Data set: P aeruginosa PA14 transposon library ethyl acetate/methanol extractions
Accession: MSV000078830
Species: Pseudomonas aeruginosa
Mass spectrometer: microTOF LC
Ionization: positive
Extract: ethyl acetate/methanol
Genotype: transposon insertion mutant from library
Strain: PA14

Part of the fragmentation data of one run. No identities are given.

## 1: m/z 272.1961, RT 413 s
{272.1997, 100};{270.1831, 31};{184.0720, 30};{159.0678, 27};{172.0721, 19};{175.0593, 15};{185.0807, 15};{182.0538, 11};{255.1544, 11};{162.0546, 11};{173.0766, 10};{160.0889, 9};{189.0166, 9};{225.0543, 9};{200.0755, 8};{191.9638, 7};{198.0789, 6};{199.0939, 6}

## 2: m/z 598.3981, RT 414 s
{598.3968, 100};{133.0837, 7};{554.8829, 7};{595.3633, 6};{84.0751, 6};{286.1687, 6};{554.3726, 6};{485.3413, 6};{177.1076, 6};{310.2278, 6};{317.1141, 6};{217.1022, 5};{284.1258, 5};{314.2036, 5};{413.3466, 5};{306.2216, 5};{269.1678, 5};{295.1688, 5}

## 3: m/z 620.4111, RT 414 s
{620.4041, 100};{188.1057, 9};{258.1558, 9};{177.1076, 8};{576.3479, 8};{241.1377, 8};{243.1115, 8};{199.0933, 8};{286.1709, 8};{555.0031, 8};{264.1508, 7};{378.2162, 7};{338.0977, 6};{260.1666, 6};{293.1245, 6};{464.3061, 6};{276.1513, 6};{523.2597, 6}

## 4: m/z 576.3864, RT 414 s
{576.3860, 100};{144.0771, 15};{133.0875, 13};{286.1709, 10};{234.1222, 9};{351.2804, 9};{539.5549, 9};{421.2242, 8};{260.1670, 8};{272.1985, 8};{283.1703, 8};{545.3745, 8};{389.1408, 7};{543.9761, 7};{149.0356, 7};{288.2017, 7};{549.4459, 7};{573.4341, 7}

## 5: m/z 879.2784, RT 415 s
{471.1009, 100};{473.1009, 46};{472.1021, 18};{172.1151, 18};{116.0547, 10};{474.1001, 7};{286.0375, 7};{475.0972, 4};{268.0291, 3};{288.1925, 3};{128.1429, 3};{173.1161, 2}

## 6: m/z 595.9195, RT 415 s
{310.1942, 100};{315.2101, 100};{259.0988, 82};{416.4107, 82};{85.1009, 74};{133.0837, 74};{465.2955, 74};{175.0607, 72};{177.1161, 69};{260.1670, 69};{286.1709, 69};{336.3653, 69};{213.0825, 64};{432.9081, 62};{594.3911, 62};{183.0953, 59};{284.1751, 59};{293.3101, 59}

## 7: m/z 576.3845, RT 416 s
{576.3839, 100};{567.6425, 7};{286.1662, 6};{400.0165, 6};{146.0546, 6};{173.0758, 6};{494.2202, 6};{282.1412, 5};{331.1621, 5};{87.0403, 5};{188.0618, 5};{89.0618, 5};{187.1277, 5};{165.0783, 4};{127.0647, 4};{251.2180, 4};{288.1905, 4};{533.3731, 4}

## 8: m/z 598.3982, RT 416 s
{598.3959, 100};{596.2899, 14};{377.2123, 10};{187.1015, 9};{177.1667, 8};{133.0835, 8};{244.1758, 8};{530.8980, 8};{260.1667, 7};{386.3789, 7};{435.2050, 7};{329.0980, 7};{595.5253, 7};{318.1930, 7};{596.4279, 7}

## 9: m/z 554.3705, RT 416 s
{554.3657, 100};{551.6317, 10};{351.1366, 8};{166.0953, 7};{552.3926, 7};{133.0467, 7};{336.2129, 6};{230.1112, 6};{272.2087, 6};{539.4357, 6};{534.4287, 4};{419.2506, 4};{550.9105, 4};{551.3561, 3}

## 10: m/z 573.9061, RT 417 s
{286.1813, 100};{571.4150, 68};{89.0558, 61};{85.1008, 57};{250.1079, 57};{108.0876, 54};{285.6855, 54};{127.1510, 52};{379.0840, 48};{419.2245, 41};{445.1901, 41};{553.3368, 41};{341.1985, 39};{377.0637, 36};{471.3229, 36};{485.4735, 36};{303.1281, 34};{507.2569, 34}

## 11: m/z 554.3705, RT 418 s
{554.3703, 100};{468.6985, 7};{226.1453, 6};{70.0675, 5};{221.1314, 5};{552.6337, 5};{286.1713, 5};{289.1660, 5};{433.3730, 5};{377.2132, 4};{385.2531, 4};{551.3840, 4}

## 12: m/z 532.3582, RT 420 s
{532.3640, 100};{165.1606, 10};{175.0863, 9};{299.2682, 9};{279.1521, 9};{71.0848, 8};{249.1418, 8};{274.1374, 8};{144.0820, 7};{358.1839, 7};{255.0725, 7};{403.2083, 7};{529.3579, 7};{256.1417, 7};{272.1923, 7};{248.2572, 7};{512.4252, 7};{233.0704, 6}

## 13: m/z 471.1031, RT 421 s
{172.1147, 100};{116.0507, 24};{208.0787, 15};{469.3556, 13};{95.0793, 10};{468.4603, 10};{454.4023, 9};{173.1145, 8};{153.0544, 8};{284.0188, 8};{409.3783, 8};{117.0535, 7};{291.1965, 7};{376.3225, 7};{151.1442, 6};{471.1028, 6};{128.1451, 6};{260.1571, 6}

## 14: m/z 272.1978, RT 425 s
{272.2017, 100};{270.1848, 44};{184.0770, 31};{159.0686, 29};{172.0745, 15};{185.0830, 14};{160.0806, 8};{269.2834, 8};{147.0659, 8};{174.0697, 8};{146.0583, 7};{175.0621, 7};{200.1113, 7};{162.0558, 7};{170.0624, 6};{198.0876, 6};{256.1427, 6};{133.0472, 6}

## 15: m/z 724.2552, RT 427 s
{683.2310, 100};{685.2236, 42};{684.2363, 27};{667.1984, 13};{415.1081, 11};{686.2305, 10};{333.0353, 10};{359.0423, 5};{687.2190, 4};{721.3546, 4};{349.0682, 4};{628.1611, 4};{669.2055, 4};{399.0790, 3};{629.1691, 3};{722.3738, 3};{405.1075, 3};{627.1770, 3}

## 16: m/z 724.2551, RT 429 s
{683.2315, 100};{685.2300, 36};{684.2417, 33};{686.2369, 21};{667.1966, 18};{241.1872, 13};{399.0895, 13};{661.0426, 11};{415.1058, 10};{721.3575, 9};{335.0339, 8};{433.1023, 8};{212.0695, 8};{281.1361, 8};{669.1963, 8};{315.0177, 7};{359.0499, 7};{286.1817, 7}

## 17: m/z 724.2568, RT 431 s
{683.2290, 100};{685.2257, 39};{684.2258, 33};{667.1932, 20};{686.2332, 15};{669.1933, 11};{415.1125, 9};{359.0472, 8};{701.2361, 7};{360.0402, 7};{627.1597, 7};{668.1972, 6};{333.0345, 5};{721.3661, 4};{381.0681, 4};{493.1613, 4};{399.0755, 3};{400.0744, 3}

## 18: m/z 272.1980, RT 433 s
{272.2001, 100};{159.0638, 64};{185.0795, 61};{270.1850, 42};{184.0756, 27};{173.0776, 15};{175.0630, 15};{172.0692, 15};{160.0722, 13};{186.0542, 11};{198.0897, 11};{174.0561, 10};{253.1824, 10};{200.0660, 8};{226.0877, 7};{212.0883, 7};{189.0688, 6};{145.0552, 6}

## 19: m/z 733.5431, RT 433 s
{733.5435, 100};{260.1555, 19};{591.5141, 14};{288.1941, 9};{589.5065, 9};{590.5182, 9};{190.0254, 7};{299.2681, 7};{236.9005, 6};{291.1746, 6};{184.0703, 6};{286.2088, 6};{114.0865, 6};{264.2546, 6};{314.2169, 6};{419.3429, 6};{165.1606, 5};{239.2412, 5}

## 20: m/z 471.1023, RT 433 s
{172.1150, 100};{116.0543, 58};{469.3726, 14};{429.2961, 14};{173.1146, 13};{176.1336, 13};{135.1210, 11};{425.3688, 11};{244.1664, 10};{268.1582, 10};{130.1661, 10};{153.1332, 9};{305.1075, 9};{208.0695, 9};{343.2629, 9};{269.0217, 8};{288.0397, 8};{286.0203, 8}

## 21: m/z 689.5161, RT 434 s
{689.5160, 100};{260.1595, 10};{550.4964, 5};{286.1782, 4};{288.1912, 4};{668.6693, 3};{687.3410, 3};{646.2948, 3};{284.2013, 3};{297.3305, 3};{172.0881, 3};{187.0060, 3};{258.1458, 3};{249.1718, 3};{675.1793, 3};{176.0744, 3};{211.2073, 3};{437.7762, 3}

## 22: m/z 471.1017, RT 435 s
{172.1144, 100};{173.1190, 31};{469.3726, 28};{116.0533, 17};{468.4453, 11};{119.0850, 10};{471.1063, 10};{413.3088, 10};{463.2915, 9};{297.1661, 9};{383.3418, 8};{428.2798, 8};{260.0274, 7};{288.0293, 7};{311.3074, 7};{453.3843, 7};{174.1216, 7};{223.1267, 7}

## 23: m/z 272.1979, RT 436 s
{272.2002, 100};{270.1841, 80};{159.0659, 65};{184.0707, 49};{160.0712, 37};{185.0831, 32};{172.0766, 21};{147.0724, 12};{188.0769, 11};{183.0699, 11};{226.0785, 10};{208.9626, 10};{175.0690, 9};{186.0751, 8};{132.0419, 8};{200.0663, 8};{146.0628, 6};{185.1630, 6}

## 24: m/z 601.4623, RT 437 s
{601.4632, 100};{288.2005, 6};{162.0549, 4};{168.0324, 3};{188.1678, 3};{319.2190, 3};{290.1541, 3};{314.2051, 3};{333.3574, 3};{381.2736, 3};{258.1541, 3};{260.1591, 3};{271.1281, 2};{427.3445, 2};{597.3034, 2};{420.1410, 2};{599.4436, 2};{272.2053, 2}

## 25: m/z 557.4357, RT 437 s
{557.4384, 100};{288.1916, 14};{555.4415, 6};{302.1705, 5};{274.1357, 3};{283.1824, 3};{263.1687, 3};{346.3059, 3};{439.1926, 3};{284.1649, 3};{132.0495, 3};{554.5418, 2};{247.1844, 2};{216.1463, 2};{280.7527, 2};{399.3052, 2};{120.0519, 2};{261.1562, 2}

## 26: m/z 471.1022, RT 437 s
{469.3862, 100};{172.1165, 74};{116.0516, 36};{286.0320, 25};{471.1082, 21};{144.0824, 12};{429.2969, 10};{288.2030, 9};{151.1446, 8};{261.1664, 8};{272.1892, 8};{117.0538, 7};{162.0549, 7};{362.3470, 7};{235.2560, 7};{260.1682, 7};{369.3574, 7};{468.4140, 7}

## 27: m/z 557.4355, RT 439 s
{557.4367, 100};{288.1940, 21};{302.1737, 10};{289.1992, 8};{287.2024, 6};{554.3773, 6};{199.9494, 4};{555.8405, 4};{163.1520, 4};{500.3634, 4};{441.2519, 4};{305.1974, 3};{274.1417, 3};{195.1297, 3};{304.2072, 3};{336.2964, 3};{522.4601, 3};{555.3507, 3}

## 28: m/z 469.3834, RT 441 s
{469.3833, 100};{172.1138, 35};{226.0692, 3};{454.4529, 3};{191.1833, 3};{116.0469, 2};{271.2119, 2};{158.1512, 2};{268.0093, 2};{450.3768, 2};{466.2933, 2};{282.1213, 2};{467.3549, 2};{249.1323, 2};{286.0304, 2};{403.1865, 2};{259.9419, 2};{204.9739, 2}

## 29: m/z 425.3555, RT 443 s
{423.3254, 100};{425.3564, 14};{407.2927, 9};{408.3008, 7};{392.2682, 3};{157.1034, 3};{365.2454, 2};{422.2906, 2};{146.9816, 2};{324.1930, 2};{422.3888, 2}

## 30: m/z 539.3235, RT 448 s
{497.2773, 100};{498.2747, 25};{441.2166, 21};{536.2449, 5};{442.2090, 5};{188.0713, 5};{83.0615, 4};{258.1409, 4};{167.0750, 4};{495.2998, 4};{499.2932, 4};{359.2952, 4};{365.1790, 4};{515.2919, 4};{288.2025, 4};{537.3899, 4};{536.3571, 4};{243.1122, 4}

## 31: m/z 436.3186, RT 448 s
{436.3176, 100};{380.2455, 10};{381.2542, 9};{421.2908, 9};{433.3338, 9};{194.8535, 8};{175.0612, 7};{149.0168, 6};{420.2840, 6};{321.2032, 6};{434.3163, 6};{220.2227, 5}

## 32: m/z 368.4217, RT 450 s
{368.4221, 100};{284.2945, 13};{285.2988, 11};{200.1596, 4};{83.0554, 3};{366.3717, 3}

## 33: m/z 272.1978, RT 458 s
{272.2004, 100};{270.1812, 30};{184.0750, 30};{145.0481, 22};{159.0663, 22};{185.0854, 18};{175.0588, 11};{172.0773, 11};{158.0553, 10};{176.0667, 9};{160.0731, 8};{183.0704, 8};{174.0931, 7};{186.0492, 6};{186.1101, 6}

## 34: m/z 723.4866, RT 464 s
{685.4335, 100};{495.2660, 14};{607.3857, 11};{551.3268, 11};{686.4378, 10};{439.2014, 10};{496.2691, 10};{608.4026, 8};{663.4431, 7};{552.3396, 3};{440.1985, 3};{664.4543, 3};{703.4552, 2}

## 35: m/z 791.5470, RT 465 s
{129.1037, 100};{130.1595, 89};{124.0869, 19};{495.2578, 17};{131.1612, 16};{127.0726, 10};{130.1073, 8};{371.2338, 8};{331.2308, 8};{551.3284, 7};{607.3588, 7};{496.2589, 4}

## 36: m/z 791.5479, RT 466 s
{129.1028, 100};{130.1616, 42};{608.3851, 14};{130.1046, 10};{496.3924, 10};{124.0867, 9};{131.1644, 9};{657.5089, 9};{495.2570, 8};{219.1739, 8};{128.1019, 7};{440.2074, 6};{663.4544, 5}

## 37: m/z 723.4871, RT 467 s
{685.4359, 100};{607.3937, 15};{495.2655, 14};{686.4400, 12};{551.3226, 11};{439.2021, 9};{383.1358, 6};{663.4481, 5};{552.3275, 4};{440.1872, 4};{608.3937, 3};{496.2664, 3};{664.4568, 3};{553.3145, 2}

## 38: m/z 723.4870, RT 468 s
{685.4327, 100};{686.4376, 17};{495.2613, 12};{607.3829, 8};{496.2602, 6};{439.2011, 5};{551.3188, 5};{608.3952, 5};{552.3228, 4};{663.4509, 4};{664.4549, 3};{609.4043, 3};{687.4407, 2};{440.2047, 2};{703.4561, 2};{721.4949, 2}

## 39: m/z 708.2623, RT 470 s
{667.2330, 100};{669.2253, 40};{668.2369, 34};{670.2349, 17};{433.1136, 12};{671.2076, 11};{495.2584, 11};{651.2029, 11};{551.3180, 10};{439.2040, 7};{607.3869, 6};{333.0617, 6};{343.0433, 6};{377.0639, 6};{708.2599, 6};{383.0720, 6};{685.2488, 6};{461.0656, 5}

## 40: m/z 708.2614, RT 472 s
{667.2266, 100};{669.2260, 67};{668.2402, 28};{383.0739, 22};{433.1111, 17};{651.1967, 17};{670.2236, 16};{333.0395, 15};{607.3843, 11};{551.3181, 11};{299.0267, 10};{279.1183, 9};{317.0406, 9};{435.1197, 7};{611.1725, 7};{636.1761, 7};{439.2018, 7};{685.2461, 7}

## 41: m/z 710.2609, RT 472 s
{667.2305, 100};{669.2305, 63};{668.2330, 49};{670.2358, 20};{607.3788, 16};{651.2076, 16};{317.0349, 11};{399.0752, 10};{496.2622, 10};{653.2028, 10};{495.2703, 9};{384.0756, 9};{608.3752, 9};{383.0925, 9};{551.3239, 9};{611.1683, 9};{652.1908, 9};{333.0415, 8}

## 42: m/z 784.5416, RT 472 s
{122.0955, 100};{123.1013, 18};{124.0868, 17};{495.2541, 10};{663.4406, 8};{439.2018, 7};{607.3956, 5};{551.3270, 5};{232.1065, 3};{260.1657, 3};{119.0649, 3};{370.1506, 3};{454.7799, 3};{723.4611, 3};{255.2337, 3};{609.4634, 3};{293.1231, 3};{383.1231, 3}

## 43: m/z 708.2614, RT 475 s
{667.2340, 100};{669.2327, 89};{551.3265, 49};{668.2379, 42};{607.3814, 29};{495.2666, 27};{383.0830, 22};{670.2280, 16};{652.2062, 14};{384.0763, 12};{637.7806, 10};{613.1682, 10};{399.0852, 10};{552.3223, 10};{685.2536, 10};{439.1921, 9};{611.1752, 9};{283.1295, 9}

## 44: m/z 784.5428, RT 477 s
{122.0967, 100};{124.0888, 25};{123.0970, 21};{495.2661, 10};{439.2070, 10};{93.0583, 8};{452.3147, 8};{115.0218, 8};{454.7717, 8};{401.2063, 7};{454.2825, 7};{469.3914, 7};{537.4434, 7};{195.0056, 6};{531.5341, 6};{552.3223, 5};{607.3921, 5};{664.4275, 5}

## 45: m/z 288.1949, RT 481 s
{286.1834, 100};{175.0656, 72};{186.0574, 66};{147.0667, 42};{184.0713, 32};{159.0695, 30};{187.0595, 25};{188.0711, 19};{198.0726, 14};{174.0598, 13};{214.1138, 12};{157.0954, 9};{201.0692, 9};{188.2032, 8}

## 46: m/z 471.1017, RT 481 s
{172.1158, 100};{469.4012, 22};{385.1803, 10};{199.1487, 9};{116.0530, 9};{393.3547, 9};{107.0902, 9};{226.2233, 9};{173.1192, 8};{289.1893, 8};{311.2863, 8};{245.1649, 7};{247.2452, 7};{130.0723, 7};{287.1764, 7};{174.1074, 6};{471.1075, 5};{286.0294, 4}

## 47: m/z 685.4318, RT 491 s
{685.4268, 100};{683.4166, 17};{614.3682, 9};{129.0987, 8};{260.1662, 8};{382.3044, 7};{440.1515, 7}

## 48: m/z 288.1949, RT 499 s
{286.1774, 100};{175.0592, 47};{186.0566, 29};{147.0660, 27};{188.0667, 22};{184.0701, 19};{146.0588, 18};{159.0768, 17};{187.0570, 11};{172.0655, 10};{202.0801, 10};{199.1010, 9};{200.0736, 7};{241.1164, 7};{214.0779, 7};{116.0617, 7};{189.0762, 6};{162.0531, 6}

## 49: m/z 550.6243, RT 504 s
{550.6241, 100};{157.8782, 38};{123.1227, 9};{481.2514, 8};{508.3636, 8};{123.0449, 7};{296.3199, 7};{298.3472, 6};{507.3361, 6};{257.1736, 5};{333.3327, 5};{509.4387, 5};{291.2070, 5};{312.2070, 5};{511.3430, 5};{511.4583, 5};{286.1878, 4}

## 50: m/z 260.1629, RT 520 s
{260.1609, 100};{175.0600, 48};{147.0660, 12};{135.0620, 8};{173.0933, 8};{146.0662, 8};{160.0727, 7};{133.0546, 7};{159.0742, 7};{176.0578, 7};{184.0804, 6};{131.0623, 6};{186.0661, 5};{212.0329, 5};{188.0674, 5};{190.0872, 5};{258.1462, 5}
